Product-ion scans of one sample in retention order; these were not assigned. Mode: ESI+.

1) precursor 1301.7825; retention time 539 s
strong (>30%): 242.139 325.176 549.327 581.353
medium (5-30%): 142.085 225.162 308.194 357.203 441.299 452.274 484.297 550.329 551.332 582.353 584.364 664.393 703.426 1301.792

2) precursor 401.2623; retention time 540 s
strong (>30%): 401.265
medium (5-30%): 105.075 121.102 159.109 168.994 173.078 184.136 223.179 301.212 317.170 342.197 352.287 362.266 381.307 383.308 383.338 398.320 399.203

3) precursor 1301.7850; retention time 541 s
strong (>30%): 325.175 452.276 549.328 581.354 582.356
medium (5-30%): 142.085 242.140 243.141 309.197 357.199 453.274 484.299 485.303 550.331 583.355 672.421 703.434 1301.798

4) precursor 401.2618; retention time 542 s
strong (>30%): 401.265
medium (5-30%): 105.070 122.103 145.097 149.133 150.135 231.156 286.158 286.205 301.176 302.218 313.192 356.306 365.317 381.302 383.329 399.250 399.317

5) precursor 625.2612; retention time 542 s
strong (>30%): 533.217 625.265
medium (5-30%): 168.070 343.220 478.191 479.210 505.219 518.322 524.234 534.219 552.229 553.244 561.202 579.255 607.257 608.266 622.288 623.284

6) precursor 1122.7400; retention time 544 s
strong (>30%): 1122.748
medium (5-30%): 249.145 272.126 464.278 509.708 731.148 1120.603
weak (<5%): 551.345

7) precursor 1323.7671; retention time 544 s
strong (>30%): 1323.778
weak (<5%): 142.087 242.140 263.192 452.270 485.315 549.335 550.328 581.354 582.352 583.369 1238.715 1239.723 1240.725 1291.758 1292.772 1293.732 1302.803

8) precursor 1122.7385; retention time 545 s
strong (>30%): 1122.746
medium (5-30%): 303.110 389.261 498.344 662.365
weak (<5%): 46.903 131.088 725.417 941.631 1119.712 1120.718

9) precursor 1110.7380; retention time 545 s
strong (>30%): 1110.746
medium (5-30%): 205.079 221.158 251.045 260.094 311.264 311.293 313.261 441.317 523.289 549.485 573.354 625.304 684.110 692.270 1106.710 1107.724 1108.714

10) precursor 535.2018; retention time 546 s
strong (>30%): 535.207
weak (<5%): 105.035 147.078 246.147 253.088 267.121 274.181 281.250 305.054 333.171 375.136 419.223 437.193 455.199 456.207 475.188 479.237 507.227

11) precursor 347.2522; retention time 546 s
strong (>30%): 347.255
medium (5-30%): 119.088 133.065 147.083 157.101 159.114 183.115 189.159 201.089 239.172 265.195 275.196 301.216 329.246 345.243
weak (<5%): 137.134 155.084 163.142

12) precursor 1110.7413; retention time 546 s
strong (>30%): 1110.752
medium (5-30%): 95.089 147.134 298.177 311.253 385.245 638.255 638.290 895.615 1106.726 1107.722 1108.734
weak (<5%): 760.461

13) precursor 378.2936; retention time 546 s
strong (>30%): 378.296
medium (5-30%): 109.098 117.077 121.066 121.103 131.083 135.119 147.119 157.102 159.119 162.950 278.249 315.232 316.239 333.246 351.219 363.294 376.260

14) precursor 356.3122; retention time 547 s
strong (>30%): 310.275
medium (5-30%): 129.064 161.132 201.159 221.131 237.224 243.206 265.247 282.279 283.262 311.277 312.280 356.315
weak (<5%): 100.078 160.069 167.143 198.163 212.148

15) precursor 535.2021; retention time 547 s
strong (>30%): 535.207
medium (5-30%): 507.237
weak (<5%): 96.953 121.096 171.134 185.112 216.146 247.165 281.248 307.255 313.272 395.188 415.512 475.188 484.308 509.251 517.351 533.432

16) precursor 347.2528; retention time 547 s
strong (>30%): 347.256
medium (5-30%): 133.101 201.087 301.218 329.249 345.237
weak (<5%): 143.083 145.101 173.130 183.113 187.111 202.091 203.095 203.141 215.145 239.179 251.196 283.205

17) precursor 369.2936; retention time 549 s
strong (>30%): 369.298
medium (5-30%): 105.075 129.069 133.099 136.108 141.073 155.087 169.101 187.145 205.799 267.162 307.206 324.291 329.270 333.286 353.248 367.230 367.326

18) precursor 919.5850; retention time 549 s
strong (>30%): 919.592
medium (5-30%): 133.102 136.850 151.058 171.135 173.125 183.117 184.074 185.145 226.193 256.150 346.125 497.256 526.401 600.342 740.393 916.571 917.541

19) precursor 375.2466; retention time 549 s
strong (>30%): 126.048 145.016 165.054 176.998 235.149 315.221 356.269 375.248
medium (5-30%): 105.070 136.063 155.078 163.142 229.196 288.159 329.200 333.244

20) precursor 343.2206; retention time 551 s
strong (>30%): 280.262 298.273 299.277
medium (5-30%): 98.098 117.065 137.127 169.104 182.120 195.134 196.149 274.180 283.203 297.221 300.277 301.715 323.258 341.163 341.254

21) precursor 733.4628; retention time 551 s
strong (>30%): 378.294 733.471
medium (5-30%): 126.055 128.067 138.100 194.060 281.095 289.085 308.194 325.282 331.760 369.242 369.298 379.298 395.250 396.254 512.760 731.431

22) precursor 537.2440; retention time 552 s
strong (>30%): 537.248
medium (5-30%): 333.161 421.197 437.230 449.198 509.254 510.257 535.233
weak (<5%): 313.268 407.177 408.225 436.217 448.221 479.196 481.244 493.251 519.234 522.216

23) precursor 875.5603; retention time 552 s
strong (>30%): 875.570
medium (5-30%): 137.098 144.050 184.074 185.041 217.092 307.256 343.133 381.238 447.331 449.209 470.774 623.205 629.382 740.480 741.485 872.604 873.559

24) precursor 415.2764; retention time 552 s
strong (>30%): 355.260 415.282
medium (5-30%): 130.127 131.086 133.086 166.090 201.009 263.243 319.224 329.186 356.261 379.313 389.272 397.310 398.328 400.306 413.248 413.280

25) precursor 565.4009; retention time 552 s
strong (>30%): 565.407
medium (5-30%): 140.110 159.108 166.126 187.144 256.259 309.156 381.254 435.224 444.739 463.257 507.346 521.255 522.257 545.684 549.248 550.255 563.860

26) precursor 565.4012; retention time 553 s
strong (>30%): 565.407
medium (5-30%): 135.113 147.090 151.114 217.039 239.090 283.264 317.220 378.784 430.742 435.230 493.255 521.257 522.255 535.381 549.247 550.256 563.395

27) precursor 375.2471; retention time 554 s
strong (>30%): 145.100 149.098 157.099 180.097 246.156 247.163 293.173 311.195 315.235 317.240 333.244 357.285 373.178 373.273 375.248
medium (5-30%): 261.181 282.236 347.176

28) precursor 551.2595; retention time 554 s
strong (>30%): 549.249 551.264
medium (5-30%): 184.075 185.094 293.174 313.270 421.225 422.197 433.198 451.236 460.231 463.210 476.215 491.236 522.241 533.255 534.254 549.378

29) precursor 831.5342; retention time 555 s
strong (>30%): 831.541
medium (5-30%): 143.058 184.073 198.115 203.092 249.152 313.274 345.224 415.293 467.315 469.297 570.315 637.466 828.603 829.536 830.015
weak (<5%): 105.069 471.301

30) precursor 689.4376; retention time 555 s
strong (>30%): 689.440
medium (5-30%): 201.089 234.159 237.111 239.176 329.233 345.239 346.247 349.276 363.252 364.247 364.275 369.241 369.295 379.303 687.357 687.411 687.465

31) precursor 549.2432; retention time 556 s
strong (>30%): 549.242
medium (5-30%): 135.118 293.175 311.187 320.006 329.196 329.901 421.245 461.215 463.216 477.223 484.286 494.273 521.248 522.256 533.246 546.405 547.329

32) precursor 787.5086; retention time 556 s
strong (>30%): 787.515
medium (5-30%): 133.100 136.063 163.036 171.139 239.149 308.264 313.270 324.197 378.301 427.271 447.288 449.283 530.314 550.252 696.394 784.495 784.985

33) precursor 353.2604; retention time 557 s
strong (>30%): 310.274
medium (5-30%): 265.254 282.281 353.263
weak (<5%): 283.265 311.279 351.246

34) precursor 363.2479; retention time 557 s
strong (>30%): 234.158 275.160 363.250
medium (5-30%): 159.116 233.151 235.128 235.163 247.163 250.180 259.202 276.163 277.213 305.249 318.243 322.274 345.237 346.244 361.241

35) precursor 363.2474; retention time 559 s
strong (>30%): 234.159 235.129 275.160 276.159 363.249
medium (5-30%): 119.086 143.081 145.099 207.140 223.130 233.151 236.135 263.163 278.218 305.251 345.237 346.252 361.237

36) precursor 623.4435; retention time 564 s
strong (>30%): 345.238 623.446
medium (5-30%): 121.111 143.092 147.121 185.074 193.116 282.287 299.081 313.272 317.205 325.207 341.305 375.097 536.241 593.444 621.277 621.373

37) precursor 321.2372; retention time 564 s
strong (>30%): 179.143 277.215 321.239
medium (5-30%): 107.084 109.103 111.077 119.086 121.100 133.103 135.117 141.092 145.102 151.112 161.132 171.117 241.191 259.204 319.264

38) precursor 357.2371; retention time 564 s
strong (>30%): 265.250 339.290 355.262 357.239
medium (5-30%): 105.068 165.166 167.151 171.117 199.248 241.075 247.240 266.255 267.308 298.675 310.264 311.277 315.198 340.295

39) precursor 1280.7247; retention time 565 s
strong (>30%): 1280.734
medium (5-30%): 319.238 380.190 526.693 568.261 704.410 1195.684
weak (<5%): 298.157 538.292 1198.685

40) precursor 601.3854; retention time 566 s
strong (>30%): 601.391
medium (5-30%): 109.102 131.082 150.022 278.218 279.129 282.271 283.271 305.179 305.251 309.100 321.238 323.256 345.242 442.267 582.459 583.457 598.350

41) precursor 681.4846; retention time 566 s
strong (>30%): 345.240 681.488
medium (5-30%): 184.071 199.088 321.243 346.245 347.243 357.241 358.250 361.202 362.212 385.229 477.199 677.489 678.425 678.916 679.398 679.430

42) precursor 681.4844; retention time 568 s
strong (>30%): 345.239 681.492
medium (5-30%): 149.135 321.242 346.247 357.240 358.244 361.220 363.245 380.172 387.260 417.204 551.279 651.471 652.488 663.429 678.454 679.307

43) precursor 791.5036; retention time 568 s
strong (>30%): 788.492 791.511
medium (5-30%): 179.073 184.072 299.260 313.201 313.274 346.241 361.207 369.240 403.219 405.262 450.222 787.490 788.987 789.268 789.469 789.510

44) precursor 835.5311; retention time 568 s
strong (>30%): 835.539
medium (5-30%): 135.120 184.072 305.141 356.179 515.313 832.524 833.006 833.531
weak (<5%): 151.114 191.184 270.079 334.152 403.271 565.410 613.517 641.413 833.592

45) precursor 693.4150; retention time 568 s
strong (>30%): 345.241 346.242 369.239 370.246 693.414
medium (5-30%): 157.101 219.099 228.202 309.271 313.272 347.246 351.212 359.260 371.239 415.321 678.427 690.427 691.462

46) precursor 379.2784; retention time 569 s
strong (>30%): 100.075 379.282
medium (5-30%): 97.104 101.078 127.078 133.103 235.207 244.145 282.282 296.165 305.213 314.138 320.264 331.143 363.297 377.176 377.264 377.303

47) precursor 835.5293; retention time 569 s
strong (>30%): 835.539
medium (5-30%): 184.074 283.206 313.272 344.232 347.209 405.257 425.295 468.314 516.910 521.267 751.420 831.579 832.520 832.606 833.502 833.520 833.536

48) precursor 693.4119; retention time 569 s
strong (>30%): 345.240 369.239 370.244 691.461 693.419
medium (5-30%): 207.020 219.095 252.134 307.268 337.130 346.243 363.246 371.249 471.236 497.308 498.311 689.465 689.956

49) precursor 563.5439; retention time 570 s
strong (>30%): 282.280
medium (5-30%): 128.109 142.128 265.253 283.283 493.270 505.221 519.245 521.255 537.254
weak (<5%): 149.129 246.141 282.231 339.287 345.236 503.246 522.243 523.271

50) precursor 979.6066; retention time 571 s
strong (>30%): 979.615
medium (5-30%): 184.074 199.194 283.260 289.142 362.111 408.214 443.160 450.196 625.269 756.893 767.495 975.671 976.607 976.689 977.529 977.601 977.683

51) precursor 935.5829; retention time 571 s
strong (>30%): 935.589
medium (5-30%): 121.096 193.117 200.074 248.136 275.952 283.263 325.215 381.201 475.255 502.178 648.353 656.879 732.713 798.500 931.554 932.557 933.578

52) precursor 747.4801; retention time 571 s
strong (>30%): 747.484
medium (5-30%): 345.244 356.257 369.241 379.286 386.249 387.248 388.251 389.264 391.278 732.535 743.389 743.446 743.535 744.441 744.957 745.021 745.451

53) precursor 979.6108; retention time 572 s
strong (>30%): 979.617
medium (5-30%): 54.007 139.069 170.074 276.140 283.263 309.281 319.203 343.199 344.195 361.101 385.132 437.688 592.430 672.348 677.353 976.582 977.550

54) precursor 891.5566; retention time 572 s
strong (>30%): 891.562
medium (5-30%): 184.073 191.071 267.058 290.219 323.653 341.650 528.301 537.398 584.210 608.434 648.860 793.694 871.533 887.604 888.592 889.534 889.627

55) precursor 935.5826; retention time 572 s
strong (>30%): 935.590
medium (5-30%): 105.054 151.107 173.080 184.072 193.189 283.261 284.264 301.164 740.518 819.535 931.556 932.554 933.557
weak (<5%): 315.153 317.159 785.455 931.621

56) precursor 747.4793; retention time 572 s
strong (>30%): 747.488
medium (5-30%): 179.068 184.072 191.104 321.242 366.260 369.240 371.253 379.282 387.250 388.254 389.265 552.360 728.462 743.459 743.951 744.449 745.458

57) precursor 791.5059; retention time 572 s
strong (>30%): 791.512
medium (5-30%): 787.473 788.493 788.981 789.478
weak (<5%): 171.137 185.156 229.169 249.190 273.141 379.276 408.158 448.737 595.371 787.560 788.355 789.398 789.978

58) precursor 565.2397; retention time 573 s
strong (>30%): 521.253 537.250 565.246
medium (5-30%): 184.073 386.230 448.228 475.246 478.233 488.216 493.260 493.325 494.258 519.235 522.261 538.254 547.235 563.343 563.493

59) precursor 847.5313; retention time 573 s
strong (>30%): 847.541
medium (5-30%): 112.121 139.078 184.075 191.176 224.104 235.207 273.182 313.270 353.190 369.220 377.157 458.241 560.286 827.493 844.541 845.552 845.572

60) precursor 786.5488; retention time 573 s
strong (>30%): 171.137 185.155 783.486 786.552
medium (5-30%): 105.069 184.072 186.157 187.106 221.063 311.289 313.269 314.281 596.385 675.349 782.490 783.575 784.564 784.682

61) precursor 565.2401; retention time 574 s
strong (>30%): 565.245
medium (5-30%): 282.281 310.278 434.252 448.215 475.256 479.243 492.252 493.259 501.236 521.256 522.253 537.252 538.254 547.235 548.239 562.493 563.320

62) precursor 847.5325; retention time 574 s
strong (>30%): 847.540
medium (5-30%): 130.077 184.076 211.152 283.260 284.261 321.236 345.247 457.790 467.230 488.286 494.267 623.364 635.475 820.452 832.367 844.540 845.518

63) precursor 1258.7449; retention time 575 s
strong (>30%): 282.134 308.197 506.287 538.311 539.316
medium (5-30%): 184.074 259.190 283.131 309.203 314.158 409.233 441.259 480.177 507.289 625.248 703.440 704.450 946.610

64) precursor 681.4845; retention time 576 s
strong (>30%): 681.491
medium (5-30%): 137.098 171.139 185.154 321.242 325.215 345.244 405.263 593.425 623.444 624.450 625.457 651.481 652.483 678.420 679.417
weak (<5%): 157.100 346.242

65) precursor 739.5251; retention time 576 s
strong (>30%): 379.282 380.283 739.533
medium (5-30%): 171.138 185.152 284.265 381.285 384.194 385.203 709.518
weak (<5%): 109.067 169.098 339.215 354.196 563.907 721.466 737.427 737.529

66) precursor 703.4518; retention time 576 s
strong (>30%): 345.240 346.245 703.459
medium (5-30%): 157.101 246.157 264.167 339.290 345.190 347.247 349.272 371.193 588.296 616.358 699.413 700.427 700.486 701.437 701.526

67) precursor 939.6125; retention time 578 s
strong (>30%): 939.620
medium (5-30%): 123.124 244.146 283.263 284.260 309.282 313.275 339.286 355.199 357.170 482.296 535.223 659.486 935.592 935.662 936.579 937.608 937.726

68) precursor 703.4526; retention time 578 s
strong (>30%): 345.239 703.459
medium (5-30%): 107.086 184.069 264.169 339.287 344.265 346.240 379.283 416.225 420.222 507.367 525.390 699.423 699.518 700.421 700.498 701.434

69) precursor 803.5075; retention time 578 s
strong (>30%): 803.512
medium (5-30%): 149.099 155.090 176.160 184.071 201.836 283.261 385.303 388.236 447.277 448.282 449.273 450.305 492.244 685.373 800.412 800.576 801.489

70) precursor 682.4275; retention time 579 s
strong (>30%): 623.449 682.431
medium (5-30%): 137.095 157.101 171.139 173.132 185.153 237.181 251.121 311.293 325.219 345.244 381.285 381.316 624.450 625.452 679.399 680.413

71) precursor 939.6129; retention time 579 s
strong (>30%): 937.607 939.619
medium (5-30%): 127.076 158.049 282.281 283.164 348.685 361.199 385.238 622.416 659.518 757.226 762.505 823.553 835.180 919.610 935.585 936.585

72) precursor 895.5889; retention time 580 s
strong (>30%): 895.597
medium (5-30%): 184.077 893.577
weak (<5%): 105.070 147.117 175.078 241.193 283.260 295.111 477.269 532.382 536.361 560.860 757.270 877.548 891.635 892.560 892.637

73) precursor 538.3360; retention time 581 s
strong (>30%): 309.281 538.342
medium (5-30%): 221.137 310.277 402.273 535.851 536.224 536.321 536.361 536.833
weak (<5%): 140.164 167.094 177.111 253.098 266.262 298.160 300.279 535.304

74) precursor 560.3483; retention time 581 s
strong (>30%): 309.277 560.354
medium (5-30%): 133.083 159.084 310.282 311.284 365.197 365.257 541.364 549.358 557.345 557.398 557.870 558.373
weak (<5%): 124.078 221.134 481.310 552.382

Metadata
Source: Cyanobacteria
Instrument: maXis
Preparation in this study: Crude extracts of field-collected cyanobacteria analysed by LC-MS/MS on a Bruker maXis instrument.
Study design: A crude extract library of field-collected marine cyanobacteria from Panama and the Red Sea, profiled by LC-MS/MS for natural product discovery. Each run is a different field collection, with no designed comparison between groups.
Sample: method: maXis LC-MS/MS; material: field-collected marine cyanobacteria crude extract
Study: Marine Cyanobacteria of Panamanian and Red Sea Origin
